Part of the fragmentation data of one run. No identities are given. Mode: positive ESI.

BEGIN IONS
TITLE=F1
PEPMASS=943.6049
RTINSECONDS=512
943.6091 999
226.9512 188
307.2606 124
200.9522 115
336.9243 104
158.9614 84
216.9214 72
410.8719 56
308.2644 51
90.9768 51
133.0873 45
218.9191 45
268.9399 42
END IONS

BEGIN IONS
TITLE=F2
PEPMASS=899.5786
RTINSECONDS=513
899.5828 999
307.2611 47
216.9246 45
352.9083 43
226.9507 41
158.9641 38
200.9541 32
430.9168 28
488.9005 24
310.9283 20
556.8704 20
END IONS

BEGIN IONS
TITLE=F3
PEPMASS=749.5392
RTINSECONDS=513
749.5390 999
226.9504 49
216.9226 48
158.9630 32
683.4710 26
227.2015 18
90.9752 18
206.8945 17
END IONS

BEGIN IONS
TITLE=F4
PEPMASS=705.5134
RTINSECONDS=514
705.5132 999
226.9509 81
158.9625 28
200.9531 18
362.9256 16
703.4549 16
671.4291 15
242.9465 11
174.9529 10
681.0901 10
END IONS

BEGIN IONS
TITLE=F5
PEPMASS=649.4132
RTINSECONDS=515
649.4126 999
615.4251 373
616.4175 105
646.4681 53
174.9540 51
END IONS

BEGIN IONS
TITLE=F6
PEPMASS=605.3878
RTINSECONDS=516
605.3860 999
200.9517 139
311.2943 29
216.9161 15
226.9532 15
602.3840 12
90.9755 10
END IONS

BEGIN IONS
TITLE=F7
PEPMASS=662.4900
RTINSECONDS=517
662.4930 999
216.9216 274
200.9534 270
226.9512 262
311.2953 181
627.3944 168
128.9544 165
158.9611 157
END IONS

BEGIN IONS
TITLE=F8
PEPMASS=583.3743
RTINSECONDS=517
583.3743 999
311.2943 26
184.8870 13
581.3617 10
242.8433 8
174.9510 8
END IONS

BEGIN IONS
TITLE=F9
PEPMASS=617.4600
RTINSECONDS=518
617.4607 999
583.3760 277
540.0080 249
583.8764 180
477.9898 114
584.3780 77
558.0173 60
475.9967 57
351.9606 57
455.9877 52
393.9698 49
269.9371 38
331.9586 34
415.9775 29
289.9418 28
218.9221 28
216.9238 27
584.8728 27
END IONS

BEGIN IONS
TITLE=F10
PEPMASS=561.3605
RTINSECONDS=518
561.3606 999
311.2979 19
559.5162 13
226.9506 11
312.3015 8
158.9610 8
128.9534 7
184.8878 6
END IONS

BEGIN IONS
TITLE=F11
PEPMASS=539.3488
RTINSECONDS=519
539.3486 999
200.9513 49
311.2952 27
282.2814 9
312.2977 9
226.9509 7
216.9204 7
256.2677 7
158.9597 6
END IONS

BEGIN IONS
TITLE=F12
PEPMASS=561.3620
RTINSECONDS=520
561.3616 999
559.5151 44
128.9494 39
158.9657 26
311.2954 26
559.1307 23
184.8903 22
END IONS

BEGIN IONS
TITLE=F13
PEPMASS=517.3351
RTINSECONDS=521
517.3345 999
311.2940 37
184.8866 8
242.8446 7
285.2666 6
481.2494 6
END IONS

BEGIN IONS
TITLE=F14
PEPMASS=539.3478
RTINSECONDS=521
539.3475 999
200.9531 447
206.8923 47
282.2787 40
311.3027 38
226.9484 36
284.2949 33
336.9296 28
END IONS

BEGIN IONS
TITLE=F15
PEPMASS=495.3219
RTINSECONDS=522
495.3205 999
90.9767 74
158.9638 55
184.8851 38
226.9506 26
174.9591 18
END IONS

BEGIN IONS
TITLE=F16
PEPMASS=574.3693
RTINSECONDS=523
574.3679 999
337.3147 11
128.9517 8
184.8883 6
END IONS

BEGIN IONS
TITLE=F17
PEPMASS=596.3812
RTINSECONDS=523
596.3830 999
200.9514 520
312.3314 162
226.9539 151
216.9201 126
190.9218 125
593.4443 97
END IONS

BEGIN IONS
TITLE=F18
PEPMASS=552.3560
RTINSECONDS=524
552.3563 999
550.6281 31
337.3119 16
158.9606 10
184.8920 6
216.9229 6
END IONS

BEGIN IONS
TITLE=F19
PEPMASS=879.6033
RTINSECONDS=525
879.6033 999
877.5872 10
226.9506 7
END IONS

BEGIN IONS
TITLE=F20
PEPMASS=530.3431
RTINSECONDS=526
530.3422 999
200.9518 43
90.9752 16
527.4086 9
END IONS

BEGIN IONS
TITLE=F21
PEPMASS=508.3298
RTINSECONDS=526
508.3282 999
184.8891 12
238.9087 12
337.3076 11
END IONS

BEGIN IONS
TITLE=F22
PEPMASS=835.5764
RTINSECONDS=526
835.5765 999
833.5622 36
226.9495 16
END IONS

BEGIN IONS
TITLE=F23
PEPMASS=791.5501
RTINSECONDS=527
791.5500 999
789.5341 57
226.9505 6
END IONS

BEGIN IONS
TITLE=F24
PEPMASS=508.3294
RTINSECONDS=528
508.3305 999
256.2651 79
283.2585 79
END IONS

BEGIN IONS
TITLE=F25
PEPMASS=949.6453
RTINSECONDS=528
949.6442 999
226.9515 13
200.9543 7
158.9651 6
472.8968 5
END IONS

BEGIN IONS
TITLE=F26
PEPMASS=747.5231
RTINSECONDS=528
747.5237 999
200.9518 20
END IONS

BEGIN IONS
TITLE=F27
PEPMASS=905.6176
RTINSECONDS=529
905.6194 999
226.9518 31
430.9189 9
158.9624 8
362.9262 6
882.2057 5
END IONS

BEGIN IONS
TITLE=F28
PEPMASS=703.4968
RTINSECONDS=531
703.4974 999
226.9498 115
158.9629 43
699.9858 23
700.4361 19
680.7616 19
200.9505 18
90.9752 16
701.4926 16
700.4907 14
226.8793 12
430.9108 12
174.9496 12
700.1074 12
END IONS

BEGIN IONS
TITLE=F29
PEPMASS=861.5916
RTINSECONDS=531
861.5919 999
226.9503 60
158.9639 29
837.8542 18
200.9496 17
216.9213 15
320.8620 14
838.1877 13
316.8713 11
307.2602 10
794.1660 10
END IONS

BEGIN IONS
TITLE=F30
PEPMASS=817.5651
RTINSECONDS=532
817.5659 999
226.9486 7
793.4884 5
END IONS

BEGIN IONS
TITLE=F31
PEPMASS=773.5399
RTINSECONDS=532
773.5394 999
226.9492 11
158.9627 5
END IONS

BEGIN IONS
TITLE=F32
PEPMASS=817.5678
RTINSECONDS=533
817.5673 999
226.9513 86
793.4894 83
793.8162 51
216.9204 50
200.9527 40
752.4792 36
794.1639 33
815.5259 31
410.8513 30
END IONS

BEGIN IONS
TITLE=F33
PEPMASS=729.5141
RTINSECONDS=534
729.5136 999
200.9531 7
158.9645 6
END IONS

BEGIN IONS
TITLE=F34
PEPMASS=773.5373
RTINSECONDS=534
773.5380 999
226.9502 275
158.9630 129
362.9228 86
200.9490 56
771.5142 56
294.8610 54
749.7932 53
430.9106 52
754.8165 52
294.9393 45
430.8401 44
770.4842 40
128.9535 39
754.1404 37
END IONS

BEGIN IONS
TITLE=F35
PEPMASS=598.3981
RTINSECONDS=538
598.3990 999
200.9503 448
596.3853 110
596.5941 71
226.9487 66
596.8787 65
312.3307 50
190.9248 50
158.9635 48
192.9193 35
595.3737 35
END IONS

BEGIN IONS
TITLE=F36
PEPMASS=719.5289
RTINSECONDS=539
719.5295 999
378.9123 49
310.9293 48
686.4598 41
242.9411 33
686.9638 28
200.9495 27
687.4692 23
717.4641 21
695.7664 19
226.9516 19
158.9628 17
218.9184 16
90.9767 14
174.9545 14
686.5171 14
446.8906 14
514.8909 13
END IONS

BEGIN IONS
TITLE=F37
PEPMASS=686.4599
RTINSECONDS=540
686.4591 999
216.9212 108
158.9629 102
226.9504 101
684.9546 84
683.4343 64
353.2873 53
666.4225 50
683.9471 49
200.9506 45
684.4384 45
END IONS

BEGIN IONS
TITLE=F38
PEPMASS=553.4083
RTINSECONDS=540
550.6314 999
553.4073 519
551.6292 355
216.9206 256
158.9631 233
226.9490 146
346.7916 89
END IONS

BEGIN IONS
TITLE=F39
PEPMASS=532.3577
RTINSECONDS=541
532.3583 999
200.9516 143
530.3336 71
530.8368 69
158.9637 69
252.8718 63
266.9996 42
64.9783 36
END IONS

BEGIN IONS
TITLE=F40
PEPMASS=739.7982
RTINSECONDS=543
739.7975 999
200.9522 180
216.9185 105
695.7732 86
737.4958 79
264.9278 79
226.9461 67
336.9277 67
640.0468 67
218.9197 55
696.4431 47
725.1248 47
708.9662 47
640.3804 40
158.9649 38
696.1112 36
675.5201 35
END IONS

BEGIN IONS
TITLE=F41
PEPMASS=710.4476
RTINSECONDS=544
710.4454 999
708.4719 226
200.9521 183
707.4521 165
611.3727 92
226.9519 80
610.6987 77
611.0294 66
232.9112 58
242.8465 49
307.2615 40
300.9073 38
174.9539 38
695.7691 36
514.8968 35
666.4399 35
695.4429 33
END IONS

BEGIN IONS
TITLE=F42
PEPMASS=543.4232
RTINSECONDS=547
543.4237 999
200.9516 121
184.8854 21
294.8646 14
256.2635 13
540.5450 10
252.8768 9
226.9515 9
541.5361 8
320.8649 7
250.8800 7
END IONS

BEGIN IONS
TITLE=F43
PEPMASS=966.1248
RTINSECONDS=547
966.1251 999
226.9497 134
200.9511 51
816.4974 50
307.2643 43
900.0883 43
900.5910 41
158.9621 36
816.9937 31
352.9144 31
216.9237 24
488.8841 24
899.5620 23
420.8925 23
362.9227 17
958.9412 14
END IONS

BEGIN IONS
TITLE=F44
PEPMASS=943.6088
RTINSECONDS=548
943.6078 999
226.9530 67
404.9119 53
200.9512 52
794.4855 35
158.9634 32
878.0617 29
336.9273 27
216.9238 26
307.2504 23
795.4796 21
436.8730 19
90.9756 18
472.8973 18
378.9153 18
133.0863 17
877.5668 14
878.5695 14
END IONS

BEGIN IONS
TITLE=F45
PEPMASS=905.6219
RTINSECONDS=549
905.6188 999
226.9507 75
158.9633 57
877.5756 50
430.9176 47
878.0652 39
362.9259 38
200.9524 37
294.9410 23
901.5923 19
90.9760 19
498.9072 16
902.0946 15
352.8983 14
878.5793 14
336.9397 14
END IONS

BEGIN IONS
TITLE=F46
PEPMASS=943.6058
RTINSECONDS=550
943.6112 999
877.5648 332
226.9526 331
158.9640 224
878.0681 198
336.9315 111
200.9539 98
878.5710 92
404.9128 87
540.8807 67
794.4933 58
96.0766 55
216.9252 53
907.5964 51
90.9754 50
END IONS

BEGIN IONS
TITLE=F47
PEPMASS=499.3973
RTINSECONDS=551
499.3972 999
158.9626 135
226.9508 87
90.9758 73
184.8882 56
253.8781 11
182.8937 10
END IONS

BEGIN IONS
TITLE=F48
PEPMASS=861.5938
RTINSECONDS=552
861.5922 999
226.9500 200
216.9237 87
158.9639 78
200.9506 71
833.5423 46
388.8541 40
796.5296 38
320.8663 35
218.9129 31
857.5569 29
462.8783 28
420.8832 23
456.8472 23
END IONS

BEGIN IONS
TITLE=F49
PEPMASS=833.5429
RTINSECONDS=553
833.5443 999
226.9507 450
158.9633 132
200.9498 129
684.4119 100
797.0257 91
362.9208 79
294.9384 74
796.5372 66
90.9778 55
368.8885 47
336.9295 43
218.9288 43
320.8622 40
362.8525 40
797.5220 40
430.9193 40
307.2620 39
END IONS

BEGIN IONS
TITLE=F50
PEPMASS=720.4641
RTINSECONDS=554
720.4625 999
310.9257 205
174.9514 149
718.7871 138
252.8761 129
200.9519 129
226.9528 122
320.8639 112
242.9405 73
378.9166 67
310.8354 63
378.8327 61
90.9768 55
446.8121 52
718.9535 38
227.2013 38
216.9206 34
158.9648 34
END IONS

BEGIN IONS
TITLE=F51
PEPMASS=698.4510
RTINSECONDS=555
698.4507 999
226.9512 91
227.2019 39
158.9651 34
200.9498 27
218.9195 23
228.2029 13
190.9226 13
226.8782 10
294.8620 9
216.9190 9
END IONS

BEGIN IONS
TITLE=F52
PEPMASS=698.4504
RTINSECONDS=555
698.4506 999
226.9504 145
158.9628 85
200.9525 56
362.9235 33
674.7558 31
675.0974 27
218.9215 26
675.4266 22
227.1997 20
294.8661 18
664.4418 16
232.9112 15
90.9741 13
END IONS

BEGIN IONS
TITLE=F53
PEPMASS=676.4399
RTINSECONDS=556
676.4378 999
200.9520 131
674.7585 45
336.9268 42
227.2013 25
226.9508 19
656.0924 14
656.4198 13
216.9231 13
158.9639 9
218.9209 9
404.9156 9
64.9787 6
264.9252 6
656.7529 5
639.4048 5
END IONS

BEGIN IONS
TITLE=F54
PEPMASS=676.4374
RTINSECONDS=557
676.4363 999
200.9521 218
336.9277 75
674.7495 50
227.1995 37
226.9498 27
656.4125 22
639.3994 14
404.9121 14
242.8456 12
643.4221 11
642.9290 11
216.9250 11
656.0917 10
268.9405 8
673.4361 8
END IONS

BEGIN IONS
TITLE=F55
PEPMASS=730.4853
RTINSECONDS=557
730.4894 999
226.9520 193
200.9508 187
320.8601 180
252.8767 151
158.9633 111
704.4481 111
704.7787 75
336.9285 72
201.9538 69
388.8501 63
675.0981 60
321.8685 57
394.8847 57
675.4212 56
184.8934 55
727.4587 54
727.5084 52
END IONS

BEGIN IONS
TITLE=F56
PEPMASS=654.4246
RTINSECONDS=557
654.4241 999
227.1991 28
200.9530 15
226.9527 9
216.9237 8
184.8860 6
617.8915 5
554.3409 5
END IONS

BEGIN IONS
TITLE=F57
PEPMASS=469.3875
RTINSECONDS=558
469.3880 999
200.9519 153
184.8880 136
64.9756 53
END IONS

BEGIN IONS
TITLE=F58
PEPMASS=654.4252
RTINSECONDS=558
654.4247 999
227.2001 35
200.9522 18
216.9230 9
226.9495 8
336.9222 8
174.9545 7
90.9758 6
158.9615 5
184.8862 5
END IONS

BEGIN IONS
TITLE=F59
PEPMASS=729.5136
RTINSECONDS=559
729.5130 999
226.9496 23
320.8604 16
727.4725 15
252.8772 14
158.9634 13
727.9694 13
388.8479 10
200.9499 8
354.9007 7
685.4337 6
336.8501 6
704.4591 6
218.9202 5
336.9320 5
END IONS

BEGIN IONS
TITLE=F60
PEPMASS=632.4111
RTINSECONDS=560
632.4109 999
227.1991 30
226.9505 27
158.9637 12
612.0625 8
612.3906 6
90.9757 5
END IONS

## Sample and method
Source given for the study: Marine Sediment
Mass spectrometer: impact
Method: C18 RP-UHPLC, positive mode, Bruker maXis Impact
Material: marine reef sediment
Extract: 50% methanol
Project: SEED Sediment Samples Dec 2018
